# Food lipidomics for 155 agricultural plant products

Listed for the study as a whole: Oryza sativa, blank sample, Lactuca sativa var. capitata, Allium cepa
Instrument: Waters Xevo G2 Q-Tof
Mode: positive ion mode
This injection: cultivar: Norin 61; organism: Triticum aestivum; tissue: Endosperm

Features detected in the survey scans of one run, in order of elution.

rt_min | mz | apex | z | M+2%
10.07 | 1192.0181 | 7.4e2 | 1 | -
10.07 | 169.0872 | 1.1e3 | - | -
10.07 | 1011.9028 | 9.1e2 | 1 | -
10.07 | 237.1659 | 5.8e2 | - | -
10.07 | 972.8898 | 1.5e3 | - | -
10.07 | 211.1348 | 7.9e2 | - | -
10.08 | 876.7883 | 6.2e2 | - | -
10.08 | 187.0950 | 6.9e2 | - | -
10.09 | 1176.9870 | 1.6e3 | - | -
10.09 | 227.1311 | 1.3e3 | - | -
10.09 | 383.3600 | 1.1e3 | - | -
10.09 | 384.3613 | 6.1e2 | - | -
10.09 | 114.0920 | 9.1e2 | - | -
10.09 | 255.1599 | 7.3e2 | - | -
10.09 | 1124.9803 | 5.9e2 | - | -
10.10 | 171.1493 | 1.4e3 | - | -
10.10 | 371.3151 | 1.2e3 | - | -
10.11 | 947.8790 | 9.2e2 | - | -
10.11 | 909.8535 | 7.2e2 | - | -
10.11 | 1008.8996 | 8.4e2 | - | -
10.11 | 201.1129 | 7.7e2 | - | -
10.11 | 911.7969 | 7.0e2 | - | -
10.12 | 874.7906 | 1.2e3 | - | -
10.12 | 309.2273 | 1.0e3 | - | -
10.12 | 190.9659 | 5.9e2 | - | -
10.16 | 947.8663 | 1.0e3 | - | -
10.16 | 935.8893 | 9.4e2 | - | -
10.16 | 171.1036 | 9.2e2 | - | -
10.16 | 229.1435 | 7.0e2 | - | -
10.16 | 262.1634 | 6.5e2 | - | -
10.18 | 876.7956 | 8.7e2 | - | -
10.21 | 171.1414 | 8.8e2 | - | -
10.21 | 385.3806 | 7.4e2 | - | -
10.21 | 975.9101 | 7.1e2 | - | -
10.23 | 171.1539 | 7.1e2 | - | -
10.23 | 309.2192 | 6.9e2 | - | -
10.24 | 1011.9085 | 6.3e2 | - | -
10.26 | 937.8209 | 1.3e3 | 1 | -
10.26 | 1001.8942 | 7.1e2 | - | -
10.26 | 195.1279 | 5.9e2 | - | -
